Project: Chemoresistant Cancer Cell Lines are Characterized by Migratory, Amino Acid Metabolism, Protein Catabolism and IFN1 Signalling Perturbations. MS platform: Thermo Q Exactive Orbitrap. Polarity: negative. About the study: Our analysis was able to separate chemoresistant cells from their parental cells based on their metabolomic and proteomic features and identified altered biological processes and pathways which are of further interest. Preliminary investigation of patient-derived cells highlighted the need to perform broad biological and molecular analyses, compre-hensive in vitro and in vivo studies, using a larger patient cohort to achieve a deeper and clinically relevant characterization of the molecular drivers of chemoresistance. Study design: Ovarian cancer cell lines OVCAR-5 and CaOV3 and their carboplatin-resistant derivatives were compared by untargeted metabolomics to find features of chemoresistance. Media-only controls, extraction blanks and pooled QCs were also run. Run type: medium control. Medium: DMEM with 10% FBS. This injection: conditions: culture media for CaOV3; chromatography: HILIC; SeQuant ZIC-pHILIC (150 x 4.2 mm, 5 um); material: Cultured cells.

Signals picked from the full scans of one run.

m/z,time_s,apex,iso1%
100.985,1224,1.2e6,-
96.969,1226,1.4e6,-
222.915,1229,3.5e5,-
94.980,1230,2.0e6,-
96.969,1230,1.5e6,-
216.981,1231,4.5e5,-
96.969,1236,1.4e6,-
137.954,1236,3.6e5,-
156.943,1242,6.9e5,-
96.935,1243,8.5e5,-
89.024,1248,1.2e6,-
192.919,1249,2.6e5,-
96.969,1253,1.7e6,-
94.980,1256,1.6e6,-
90.971,1263,1.2e6,-
100.985,1263,1.0e6,-
96.969,1266,1.9e6,-
94.980,1266,1.9e6,-
514.326,1267,6.5e5,27
211.006,1268,3.3e5,-
251.041,1268,2.7e5,-
171.075,1268,2.6e5,-
89.024,1269,1.5e6,-
451.328,1269,1.5e6,26
513.328,1269,1.1e6,-
228.981,1269,6.3e5,7
487.305,1269,2.7e5,-
285.154,1270,2.9e5,14
205.050,1272,4.4e5,-
100.985,1289,9.1e5,-
192.919,1298,2.6e5,-
96.969,1299,2.3e6,-
89.024,1302,1.5e6,-
96.969,1307,2.5e6,-
100.985,1308,8.8e5,-
451.328,1312,1.0e6,29
242.996,1312,4.8e5,9
514.327,1312,4.5e5,-
96.969,1313,2.8e6,-
513.328,1313,7.8e5,-
225.022,1313,2.6e5,-
89.024,1315,1.5e6,-
219.066,1315,4.0e5,11
244.994,1315,3.7e5,-
265.057,1315,3.7e5,-
100.985,1316,8.7e5,-
96.969,1318,2.8e6,-
172.958,1318,2.8e5,-
94.980,1319,1.8e6,-
90.971,1323,1.1e6,-
96.969,1328,2.8e6,-
96.969,1331,2.8e6,-
90.971,1333,1.0e6,-
94.993,1338,2.7e5,-
96.969,1339,2.8e6,-
89.024,1339,1.3e6,-
152.927,1339,3.9e5,-
90.971,1354,9.7e5,-
94.993,1357,3.0e5,-
89.024,1361,1.4e6,-
96.935,1363,4.1e5,-
96.969,1364,2.7e6,-
94.993,1364,3.6e5,-
100.985,1368,7.3e5,-
96.969,1378,2.5e6,-
94.980,1379,1.5e6,-
105.936,1380,7.1e5,-
293.063,1380,2.6e5,-
89.024,1381,1.5e6,-
96.969,1382,2.4e6,-
173.124,1382,2.6e5,-
451.328,1384,5.3e5,28
173.116,1386,4.1e5,-
521.326,1387,9.3e5,-
96.969,1388,2.4e6,-
229.061,1389,8.8e5,8
156.078,1389,4.4e5,-
253.028,1390,3.8e5,-
695.438,1390,2.7e5,34
195.086,1391,1.0e6,-
271.081,1391,8.9e5,10
174.101,1391,7.4e5,-
173.119,1391,4.8e5,-
385.162,1391,3.3e5,-
202.153,1391,3.1e5,-
369.197,1392,7.3e5,-
183.112,1392,5.1e5,-
445.192,1392,3.8e5,18
257.086,1392,3.2e5,-
173.075,1392,3.0e5,-
251.094,1393,2.7e5,-
94.980,1395,1.4e6,-
173.076,1395,2.6e5,-
94.993,1397,4.2e5,-
90.971,1401,1.0e6,-
89.024,1405,1.4e6,-
94.980,1405,1.4e6,-
96.969,1416,2.3e6,-
90.971,1417,1.1e6,-
96.969,1419,2.2e6,-
94.980,1419,1.3e6,-
89.024,1426,1.4e6,-
236.759,1428,1.8e6,-
214.798,1428,1.2e6,-
90.971,1428,1.1e6,-
216.795,1428,7.0e5,-
238.756,1429,3.3e5,-
90.971,1430,9.0e5,-
212.800,1430,8.1e5,-
96.969,1431,2.2e6,-
89.024,1433,1.4e6,-
89.024,1439,1.4e6,-
90.971,1442,1.1e6,-
100.985,1442,6.5e5,-
89.024,1447,1.3e6,-
100.985,1447,6.1e5,-
152.927,1447,3.4e5,-
105.936,1448,5.5e5,-
94.993,1448,5.1e5,-
96.969,1449,2.1e6,-
105.936,1454,5.7e5,-
334.657,1455,6.0e5,-
332.659,1456,9.3e5,-
330.662,1456,8.2e5,-
328.664,1456,3.3e5,-
89.024,1459,1.4e6,-
89.024,1462,1.3e6,-
89.024,1475,1.4e6,-
105.936,1475,5.4e5,-
90.971,1477,1.1e6,-
89.024,1490,1.4e6,-
105.936,1494,5.1e5,-
94.980,1497,1.1e6,-
89.024,1499,1.3e6,-
100.985,1502,5.6e5,-
89.024,1503,1.3e6,-
105.936,1514,4.9e5,-
96.969,1515,1.6e6,-
89.024,1521,1.3e6,-
100.985,1531,5.5e5,-
89.024,1533,1.3e6,-
100.985,1535,5.4e5,-
89.024,1536,1.3e6,-
89.024,1545,1.2e6,-
89.024,1560,1.3e6,-
118.933,1560,6.5e5,-
89.024,1565,1.2e6,-
89.024,1573,1.2e6,-
90.971,1575,1.2e6,-
89.024,1580,1.4e6,-
105.936,1580,4.6e5,-
134.961,1580,3.6e5,-
89.024,1599,1.2e6,-
100.985,1601,5.8e5,-
89.024,1607,1.2e6,-
156.943,1609,4.4e5,-
89.024,1616,1.3e6,-
136.863,1619,2.4e6,-
138.860,1619,3.4e5,-
174.828,1619,1.9e6,-
227.793,1619,8.1e5,-
154.947,1619,6.9e5,-
383.697,1619,6.5e5,-
385.695,1619,5.6e5,-
176.825,1619,4.6e5,-
310.733,1620,2.7e6,3
96.969,1620,2.6e6,-
403.661,1620,1.8e6,5
316.726,1620,1.8e6,-
208.934,1620,1.7e6,-
401.663,1620,1.7e6,-
127.897,1620,1.2e6,-
210.931,1620,6.7e5,-
197.852,1620,6.4e5,-
100.985,1620,5.7e5,-
218.828,1620,5.5e5,-
195.855,1620,5.3e5,-
232.924,1620,5.3e5,-
490.596,1620,5.0e5,-
199.849,1620,4.1e5,-
286.912,1620,3.8e5,-
173.957,1620,3.4e5,-
125.035,1620,3.3e5,-
122.036,1620,3.1e5,-
98.967,1620,3.0e5,-
235.953,1620,2.6e5,-
381.699,1620,2.6e5,-
94.993,1621,7.5e5,-
399.665,1621,7.5e5,-
492.594,1621,4.8e5,-
173.829,1621,4.2e5,-
318.724,1621,3.5e5,-
407.656,1621,2.6e5,-
167.836,1622,2.1e6,-
171.831,1622,1.6e6,-
89.024,1622,1.4e6,-
170.997,1622,1.0e6,-
307.761,1622,8.0e5,-
494.591,1622,3.8e5,-
196.853,1622,3.8e5,-
194.855,1622,3.0e5,-
139.007,1622,2.8e5,-
171.139,1623,9.8e5,11
252.924,1623,8.7e5,-
157.123,1623,5.6e5,10
234.913,1623,5.3e5,-
348.911,1623,5.2e5,-
330.901,1623,4.1e5,-
113.035,1623,4.0e5,-
121.029,1623,4.0e5,-
136.051,1623,3.7e5,-
98.024,1623,3.2e5,-
426.888,1623,2.7e5,-
270.934,1623,2.6e5,-
392.697,1624,1.8e6,6
276.931,1624,9.1e5,-
390.699,1624,8.5e5,-
336.898,1624,7.9e5,-
481.630,1624,6.6e5,-
483.628,1624,6.5e5,-
185.154,1624,6.1e5,9
396.693,1624,5.8e5,-
198.954,1624,5.4e5,-
109.040,1624,4.7e5,-
485.626,1624,3.9e5,-
572.560,1624,2.9e5,-
241.180,1624,2.8e5,-
479.631,1624,2.6e5,-
174.947,1625,2.7e6,-
95.980,1625,2.0e6,15
130.931,1625,1.7e6,-
328.924,1625,1.5e6,18
406.901,1625,1.4e6,18
96.977,1625,1.2e6,-
258.920,1625,6.4e5,-
254.912,1625,5.0e5,-
155.997,1625,4.7e5,-
356.897,1625,3.9e5,-
148.918,1625,2.6e5,-
191.019,1626,1.9e6,-
250.947,1626,1.7e6,-
408.891,1626,8.0e5,-
132.929,1626,7.1e5,-
278.919,1626,4.1e5,-
138.987,1626,4.0e5,-
172.970,1627,1.9e6,-
410.879,1627,3.0e5,-
200.943,1627,2.6e5,-
194.946,1628,1.8e6,-
308.057,1628,1.6e6,8
176.936,1628,5.5e5,-
106.041,1628,4.7e5,-
154.959,1628,4.5e5,-
330.913,1628,3.3e5,-
156.948,1629,7.0e5,-
105.000,1629,3.0e5,-
104.928,1629,3.0e5,-
234.925,1630,3.3e5,-
94.993,1631,2.5e6,-
776.475,1631,6.6e5,-
230.155,1631,3.1e5,-
120.972,1632,6.0e5,-
314.270,1632,3.0e5,-
269.212,1633,7.5e5,-
549.305,1635,2.0e6,35
168.050,1635,7.4e5,-
296.797,1637,2.4e6,-
89.024,1637,1.7e6,-
288.156,1638,1.5e6,16
381.734,1638,9.5e5,-
137.024,1638,6.6e5,-
298.796,1638,4.2e5,-
476.661,1638,3.0e5,-
470.666,1638,2.6e5,-
385.730,1639,1.2e6,-
472.664,1640,5.4e5,-
387.728,1640,3.4e5,-
271.227,1641,7.4e5,-
383.732,1642,1.7e6,-
323.137,1642,2.7e5,-
297.152,1642,3.6e5,-
255.196,1642,2.9e5,-
490.873,1643,5.7e5,-
474.662,1643,4.6e5,-
276.196,1643,4.1e5,-
225.137,1643,3.6e5,-
513.249,1643,3.2e5,-
191.110,1643,2.9e5,-
257.212,1643,2.7e5,-
482.328,1643,2.6e5,-
381.202,1644,2.3e6,27
235.170,1644,2.2e6,-
221.154,1644,1.4e6,24
235.121,1644,1.3e6,-
189.131,1644,1.3e6,15
182.009,1644,1.2e6,-
292.191,1644,1.1e6,29
250.144,1644,6.8e5,-
662.415,1644,4.4e5,-
492.870,1644,4.3e5,-
239.067,1644,3.9e5,-
230.176,1644,3.8e5,-
243.196,1644,3.7e5,-
295.264,1644,3.5e5,-
258.207,1644,3.1e5,-
494.867,1644,2.6e5,-
353.199,1645,1.9e6,-
94.993,1645,1.8e6,-
286.238,1645,1.1e6,22
138.019,1645,4.9e5,-
488.876,1645,3.1e5,-
282.251,1645,2.7e5,-
160.076,1646,6.1e5,-
310.177,1646,5.0e5,-
133.066,1646,4.4e5,-
618.389,1646,3.4e5,-
179.071,1646,2.9e5,-
171.102,1646,2.9e5,-
213.186,1647,2.0e6,-
775.472,1647,1.7e6,-
237.124,1647,1.6e6,-
738.512,1647,7.5e5,-
287.161,1647,7.0e5,-
220.146,1647,6.6e5,-
279.233,1647,6.1e5,-
325.184,1647,3.8e5,-
888.582,1647,3.6e5,79
135.945,1647,3.6e5,-
236.173,1647,3.2e5,-
563.595,1647,2.9e5,-
267.143,1647,2.7e5,-
233.154,1647,2.6e5,-
269.248,1648,2.1e6,19
261.137,1648,1.2e6,-
281.248,1648,1.2e6,-
286.177,1648,1.2e6,16
151.040,1648,9.8e5,10
266.151,1648,7.1e5,-
144.048,1648,6.1e5,-
513.830,1648,5.0e5,-
713.472,1648,4.8e5,42
236.126,1648,2.7e5,-
205.159,1648,2.6e5,-
512.344,1649,1.4e6,-
311.168,1649,6.6e5,-
145.123,1649,3.8e5,-
371.218,1649,3.5e5,-
337.205,1649,3.0e5,-
212.075,1650,3.6e5,-
220.134,1650,2.7e5,-
219.863,1651,1.5e6,-
221.862,1651,1.2e6,-
185.105,1651,6.1e5,-
106.041,1651,4.6e5,-
263.134,1651,4.4e5,-
329.287,1651,4.1e5,-
223.860,1651,3.6e5,-
214.189,1651,3.6e5,-
398.229,1651,3.4e5,-
255.260,1651,2.8e5,-
309.173,1652,2.7e6,-
297.243,1652,9.3e5,31
267.232,1652,6.4e5,-
299.258,1652,4.8e5,-
283.228,1652,4.8e5,-
91.022,1652,4.1e5,-
849.560,1652,3.0e5,-
677.449,1652,2.7e5,-
239.201,1652,3.9e5,-
745.512,1652,2.7e5,-
396.693,1652,2.6e5,-
242.220,1653,8.6e5,-
312.792,1653,3.4e5,-
169.098,1653,2.9e5,-
441.252,1654,7.0e5,-
310.794,1654,6.3e5,-
805.534,1654,5.4e5,57
965.663,1654,4.9e5,-
394.695,1654,4.8e5,-
354.203,1654,4.1e5,-
454.336,1654,3.0e5,-
481.629,1654,2.8e5,-
679.501,1655,1.6e6,19
397.225,1655,1.1e6,-
761.503,1655,7.2e5,53
392.697,1655,4.9e5,-
485.278,1655,4.6e5,-
647.395,1655,2.7e5,-
717.483,1656,1.6e6,41
253.217,1656,6.5e5,-
473.310,1656,4.7e5,-
232.043,1656,4.6e5,-
372.733,1656,3.0e5,-
399.726,1656,2.8e5,-
285.799,1657,1.1e6,-
283.801,1657,9.0e5,-
305.763,1657,6.8e5,-
287.797,1657,5.1e5,-
374.731,1657,5.0e5,-
308.796,1657,4.8e5,-
